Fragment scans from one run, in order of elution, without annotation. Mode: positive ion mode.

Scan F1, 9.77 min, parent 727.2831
(158.967 11)
(182.081 8)
(226.954 22)
(320.868 12)
(321.865 8)
(323.167 8)
(354.070 10)
(406.221 8)
(419.143 8)
(456.920 10)
(457.324 10)
(465.250 9)
(499.200 8)
(510.240 11)
(555.250 8)
(599.255 28)
(600.261 8)
(607.228 13)
(615.303 8)
(621.246 39)
(622.247 33)
(623.243 8)
(627.259 8)
(628.270 12)
(642.282 11)
(655.827 9)
(659.279 100)
(660.284 27)
(661.240 8)
(661.284 12)
(664.719 10)
(677.377 9)
(681.263 12)
(682.262 21)
(685.456 8)
(695.298 8)

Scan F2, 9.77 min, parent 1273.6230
(226.949 4)
(279.184 4)
(410.166 3)
(430.915 3)
(457.201 3)
(530.277 3)
(559.269 2)
(560.265 2)
(573.262 3)
(577.277 3)
(580.217 3)
(583.895 4)
(588.261 3)
(619.291 18)
(620.298 13)
(622.309 4)
(636.329 2)
(636.655 3)
(636.704 2)
(637.298 100)
(638.302 54)
(638.414 3)
(639.312 11)
(641.311 2)
(644.241 2)
(653.274 3)
(657.248 4)
(659.276 3)
(695.481 3)
(819.927 2)
(864.357 4)
(1104.188 3)
(1194.493 3)

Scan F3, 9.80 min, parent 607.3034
(226.952 8)
(227.143 7)
(244.952 8)
(316.181 8)
(362.922 8)
(421.877 8)
(433.227 8)
(459.160 7)
(459.215 14)
(460.224 21)
(461.227 27)
(462.232 8)
(471.098 7)
(476.239 7)
(487.227 8)
(488.210 7)
(488.245 10)
(488.289 8)
(491.251 7)
(503.210 8)
(505.224 16)
(506.286 10)
(517.263 7)
(519.234 20)
(521.277 7)
(532.239 7)
(541.283 8)
(547.203 7)
(547.268 100)
(548.268 60)
(549.272 11)
(575.259 10)
(576.265 8)
(579.251 15)
(579.288 14)
(605.266 10)

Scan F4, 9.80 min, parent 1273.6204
(226.949 18)
(361.244 8)
(430.916 8)
(524.837 7)
(545.272 8)
(566.880 8)
(583.876 7)
(604.151 7)
(607.299 5)
(619.293 27)
(620.289 17)
(621.300 6)
(637.169 8)
(637.297 100)
(638.303 52)
(638.383 14)
(639.314 12)
(639.435 8)
(640.305 7)
(657.176 7)
(659.278 8)
(993.374 7)
(1041.332 8)
(1104.035 7)
(1232.450 7)
(1234.352 8)

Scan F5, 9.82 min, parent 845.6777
(136.072 4)
(152.067 7)
(169.077 4)
(182.077 20)
(182.130 4)
(183.080 4)
(220.146 4)
(221.152 7)
(222.155 4)
(223.112 4)
(226.955 9)
(236.160 23)
(237.164 4)
(237.172 9)
(252.122 4)
(252.881 3)
(288.918 4)
(294.943 4)
(306.809 3)
(306.888 4)
(307.249 3)
(318.239 5)
(320.250 5)
(326.344 4)
(335.241 12)
(336.248 6)
(367.261 4)
(374.879 4)
(434.322 100)
(435.189 5)
(435.325 47)
(436.325 8)
(522.594 7)
(666.105 3)
(761.463 3)
(766.580 4)

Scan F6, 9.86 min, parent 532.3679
(115.071 80)
(158.964 89)
(173.125 80)
(180.113 98)
(226.953 82)
(231.781 87)
(254.127 82)
(259.095 100)
(263.053 96)
(346.791 93)
(397.039 62)
(453.781 84)
(465.208 78)
(473.323 80)
(501.281 96)
(521.866 98)
(529.418 67)
(530.379 69)

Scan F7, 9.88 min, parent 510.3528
(172.124 6)
(178.087 8)
(249.114 6)
(254.289 7)
(274.935 5)
(306.891 5)
(324.913 5)
(334.861 7)
(336.152 8)
(342.183 3)
(343.187 6)
(369.785 6)
(373.037 8)
(374.218 5)
(376.053 7)
(420.826 6)
(442.869 5)
(443.820 5)
(448.740 5)
(453.780 5)
(463.794 5)
(467.177 6)
(471.801 5)
(484.403 5)
(494.057 5)
(499.356 11)
(499.861 6)
(507.576 4)
(508.580 100)

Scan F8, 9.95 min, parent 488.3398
(133.088 62)
(174.114 66)
(191.072 68)
(216.928 97)
(226.943 60)
(252.879 53)
(275.209 51)
(353.903 72)
(354.893 99)
(387.713 63)
(422.971 54)
(430.330 62)
(430.921 54)
(443.237 65)
(453.283 76)
(477.349 62)
(477.837 100)
(485.344 69)
(485.950 68)
(486.110 47)
(486.326 57)
(486.356 93)
(486.501 81)

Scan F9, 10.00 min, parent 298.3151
(116.109 31)
(121.094 27)
(160.964 23)
(170.116 28)
(179.179 33)
(181.156 26)
(184.887 58)
(185.893 24)
(200.946 24)
(226.948 25)
(228.871 25)
(239.211 38)
(252.875 45)
(278.242 20)
(286.697 24)
(296.257 100)

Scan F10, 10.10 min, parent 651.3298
(226.949 9)
(407.226 6)
(422.245 9)
(459.215 9)
(460.221 15)
(461.228 8)
(473.231 8)
(474.237 6)
(485.226 7)
(486.200 10)
(487.255 8)
(489.215 5)
(499.215 5)
(501.214 8)
(503.242 10)
(504.244 8)
(513.222 5)
(515.235 7)
(531.239 12)
(532.237 5)
(533.254 7)
(549.289 8)
(550.291 8)
(559.269 100)
(560.273 31)
(561.280 10)
(577.277 10)
(578.294 9)
(579.289 9)
(587.265 27)
(588.265 9)
(605.281 6)
(633.305 48)
(634.313 21)
(635.310 13)
(649.458 5)

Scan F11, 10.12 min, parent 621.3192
(158.966 12)
(236.930 8)
(296.259 8)
(311.296 11)
(315.171 8)
(349.919 9)
(362.158 8)
(433.229 11)
(447.215 12)
(459.225 8)
(460.225 25)
(461.234 14)
(462.234 18)
(463.239 8)
(473.229 8)
(474.238 9)
(487.247 11)
(488.248 10)
(493.263 11)
(533.251 17)
(534.265 10)
(547.265 36)
(548.271 11)
(549.289 19)
(550.280 11)
(551.301 12)
(561.286 100)
(562.290 28)
(563.285 21)
(576.878 8)
(578.260 9)
(592.265 11)
(593.279 20)
(594.288 8)
(618.994 10)
(619.276 10)

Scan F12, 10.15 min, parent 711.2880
(226.953 8)
(238.904 6)
(351.081 5)
(362.964 5)
(491.162 6)
(539.240 6)
(540.460 5)
(569.994 5)
(573.111 5)
(573.831 7)
(578.824 5)
(581.249 5)
(643.218 5)
(643.288 100)
(643.394 6)
(644.288 36)
(644.429 4)
(645.293 18)
(645.753 5)
(646.308 3)
(647.322 5)
(665.269 8)
(666.277 13)
(667.260 5)
(669.501 5)
(673.447 5)
(683.282 6)
(683.322 5)
(684.295 4)

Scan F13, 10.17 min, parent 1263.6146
(417.353 3)
(420.882 2)
(437.180 2)
(515.881 2)
(622.314 3)
(643.288 100)
(643.382 2)
(643.954 2)
(644.076 2)
(644.292 46)
(645.295 17)
(646.072 2)
(661.328 2)
(700.217 2)
(723.168 2)

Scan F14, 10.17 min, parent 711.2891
(158.975 6)
(164.109 7)
(226.952 6)
(260.888 6)
(279.128 9)
(306.894 6)
(362.929 6)
(369.156 6)
(379.906 7)
(396.422 6)
(419.095 6)
(430.916 6)
(468.545 8)
(488.872 5)
(501.200 7)
(542.137 7)
(560.243 5)
(572.278 7)
(611.273 8)
(621.328 6)
(633.252 5)
(643.288 100)
(643.364 9)
(643.473 7)
(643.823 6)
(644.292 40)
(645.304 11)
(646.294 10)
(658.838 8)
(665.276 38)
(666.276 17)
(667.279 10)
(668.287 8)
(683.292 6)

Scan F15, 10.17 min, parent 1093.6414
(226.948 2)
(273.178 2)
(294.207 3)
(362.934 2)
(471.298 2)
(475.351 3)
(513.267 2)
(561.292 3)
(570.251 2)
(575.348 2)
(609.630 3)
(619.890 2)
(621.219 3)
(621.307 100)
(621.419 4)
(621.576 2)
(622.062 2)
(622.311 43)
(623.311 15)
(624.313 3)
(628.043 3)
(628.647 2)
(643.291 5)
(644.295 6)
(659.272 2)
(674.677 2)
(808.797 2)
(847.786 2)
(848.250 3)
(919.798 2)
(955.338 2)
(1026.985 2)
(1027.279 2)

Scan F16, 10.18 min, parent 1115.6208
(128.170 6)
(158.961 6)
(226.948 11)
(265.953 7)
(288.926 5)
(294.942 5)
(320.864 6)
(357.224 7)
(362.858 6)
(413.261 8)
(430.908 5)
(451.940 7)
(495.291 4)
(498.906 7)
(521.811 5)
(522.602 5)
(532.150 5)
(566.877 12)
(612.203 5)
(621.303 32)
(622.314 11)
(623.316 4)
(643.287 100)
(644.295 26)
(645.292 10)
(646.298 9)
(647.231 6)
(666.282 5)
(673.318 6)
(711.271 4)
(838.821 4)
(848.264 5)
(869.246 5)
(980.609 5)
(1028.178 6)
(1043.527 6)

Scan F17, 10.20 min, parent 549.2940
(128.949 12)
(157.969 12)
(193.015 16)
(194.018 14)
(216.927 10)
(260.181 14)
(305.136 39)
(306.139 22)
(307.145 10)
(346.168 11)
(411.115 11)
(411.151 11)
(420.222 18)
(421.221 11)
(434.238 15)
(435.253 17)
(436.258 16)
(447.216 24)
(448.265 16)
(460.220 18)
(460.258 11)
(461.206 11)
(461.236 14)
(463.209 14)
(471.362 12)
(473.201 18)
(474.193 19)
(476.217 18)
(477.254 13)
(491.236 11)
(517.272 11)
(520.242 14)
(521.289 23)
(522.247 11)
(523.319 12)
(547.268 100)

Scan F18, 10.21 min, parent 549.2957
(151.116 13)
(193.014 22)
(200.946 12)
(226.955 13)
(262.843 10)
(295.188 10)
(305.136 40)
(306.142 17)
(316.189 10)
(323.153 12)
(324.163 10)
(386.773 11)
(405.208 17)
(421.221 10)
(433.204 25)
(434.247 29)
(435.261 41)
(436.259 15)
(447.218 62)
(448.223 31)
(450.275 10)
(461.231 29)
(462.234 17)
(465.212 10)
(473.196 20)
(475.255 11)
(476.223 21)
(477.217 13)
(488.212 12)
(491.236 10)
(507.274 15)
(516.250 13)
(519.262 10)
(521.288 58)
(532.248 12)
(547.269 100)

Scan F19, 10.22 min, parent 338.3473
(91.055 30)
(95.083 33)
(97.101 31)
(100.076 30)
(121.103 26)
(128.114 30)
(163.149 42)
(164.936 27)
(170.145 28)
(171.172 29)
(177.163 27)
(181.194 26)
(184.169 23)
(191.180 30)
(198.185 37)
(199.190 29)
(210.191 27)
(212.202 26)
(226.218 28)
(226.943 28)
(240.232 31)
(254.247 24)
(265.249 32)
(279.268 34)
(282.239 28)
(290.817 31)
(303.308 34)
(304.302 47)
(321.316 100)
(322.317 48)

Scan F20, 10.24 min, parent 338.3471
(95.082 18)
(111.078 33)
(111.116 28)
(114.091 54)
(125.095 21)
(125.140 18)
(135.116 17)
(136.116 17)
(137.137 18)
(139.149 22)
(142.127 37)
(151.144 18)
(156.137 17)
(167.139 23)
(183.169 19)
(184.171 22)
(189.888 17)
(195.215 22)
(198.186 19)
(225.221 21)
(226.223 30)
(238.249 19)
(240.235 28)
(249.258 19)
(251.232 19)
(254.253 45)
(268.259 37)
(269.271 19)
(270.285 22)
(273.057 19)
(282.277 37)
(303.297 100)
(304.306 60)
(321.312 91)
(322.318 36)
(336.144 36)

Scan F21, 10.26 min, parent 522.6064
(177.113 23)
(179.107 17)
(185.885 16)
(249.195 17)
(270.312 100)
(271.315 26)
(287.939 16)
(288.926 18)
(318.053 22)
(320.760 14)
(320.857 30)
(330.851 14)
(351.208 17)
(362.934 16)
(378.794 23)
(388.854 27)
(392.374 15)
(488.854 15)
(512.104 15)
(514.945 20)
(519.367 14)
(520.583 29)
(520.962 17)

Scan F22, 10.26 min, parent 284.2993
(95.081 53)
(98.103 47)
(115.952 62)
(123.075 53)
(155.001 53)
(166.067 69)
(168.854 57)
(180.945 58)
(196.206 54)
(211.883 47)
(224.231 47)
(232.023 57)
(243.892 53)
(265.256 59)
(266.281 100)
(282.286 57)

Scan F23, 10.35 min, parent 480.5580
(228.237 98)
(228.267 96)
(243.939 70)
(277.169 100)
(352.006 87)
(356.783 79)
(452.249 74)
(473.733 87)
(477.388 81)
(478.271 74)
(478.399 62)

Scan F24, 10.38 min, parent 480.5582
(158.969 86)
(228.278 73)
(256.310 100)
(270.320 94)
(284.346 86)
(340.375 75)
(381.309 80)
(444.837 73)

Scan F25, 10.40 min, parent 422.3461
(181.053 3)
(201.052 3)
(216.930 2)
(221.920 3)
(226.963 3)
(295.211 3)
(341.217 3)
(343.224 4)
(353.278 3)
(357.155 3)
(401.010 3)
(419.289 4)
(419.732 4)
(420.255 3)
(422.352 100)

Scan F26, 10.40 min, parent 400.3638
(97.102 26)
(103.057 30)
(105.072 82)
(122.099 100)
(123.105 25)
(130.070 28)
(135.126 33)
(146.898 23)
(148.075 38)
(150.139 23)
(190.129 26)
(191.136 30)
(232.189 22)
(265.129 22)
(279.294 24)
(284.825 31)
(329.261 25)
(331.170 23)
(333.017 31)

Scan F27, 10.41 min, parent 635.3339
(158.970 12)
(226.956 28)
(235.139 12)
(294.770 7)
(362.939 21)
(419.289 7)
(430.924 19)
(433.285 7)
(434.258 26)
(447.228 10)
(459.234 9)
(460.237 14)
(461.246 20)
(474.251 8)
(475.262 9)
(482.852 7)
(498.929 10)
(505.261 10)
(506.305 7)
(515.261 10)
(516.256 8)
(535.300 13)
(561.302 100)
(562.307 63)
(563.317 47)
(564.315 12)
(565.326 10)
(589.295 11)
(590.295 11)
(607.310 19)
(608.316 19)
(609.305 9)
(631.431 7)
(632.161 8)
(633.428 13)
(633.457 8)

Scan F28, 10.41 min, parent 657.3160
(163.126 36)
(184.889 39)
(214.051 39)
(226.958 39)
(261.154 42)
(296.129 41)
(296.910 36)
(320.877 100)
(352.907 28)
(361.242 39)
(363.257 39)
(388.863 37)
(456.850 65)
(469.302 37)
(470.220 56)
(502.269 35)
(524.232 36)
(524.853 45)
(538.228 40)
(538.260 42)
(539.264 88)
(541.253 31)
(560.319 40)
(561.851 37)
(577.824 43)
(585.310 58)
(586.302 25)
(586.410 64)
(587.300 34)
(620.932 47)
(623.399 43)
(648.525 35)

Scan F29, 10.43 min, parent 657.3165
(149.169 39)
(158.966 26)
(184.885 29)
(209.114 40)
(226.952 27)
(244.137 36)
(252.879 29)
(259.158 31)
(263.124 31)
(317.159 28)
(320.866 40)
(358.779 37)
(362.911 51)
(390.402 28)
(413.269 26)
(430.913 22)
(456.842 28)
(469.189 60)
(470.784 27)
(484.225 27)
(511.226 36)
(522.821 39)
(539.243 75)
(540.233 46)
(541.213 21)
(549.530 26)
(551.997 28)
(583.261 28)
(584.281 27)
(585.287 51)
(586.277 100)
(611.255 33)
(614.589 32)
(619.290 30)
(645.480 28)
(655.442 25)

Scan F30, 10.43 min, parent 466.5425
(135.052 49)
(141.047 58)
(153.885 49)
(158.958 61)
(188.079 47)
(188.101 53)
(214.248 70)
(226.950 39)
(242.278 100)
(270.314 68)
(271.316 49)
(329.051 47)
(350.811 92)
(405.280 57)
(407.382 80)
(430.910 36)

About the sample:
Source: Cyanobacteria
Mass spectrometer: maXis
Preparation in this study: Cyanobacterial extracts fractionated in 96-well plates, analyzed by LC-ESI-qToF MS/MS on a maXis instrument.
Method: LC-ESI-qToF MS/MS, maXis
Project: Cyanobacteria
Accession: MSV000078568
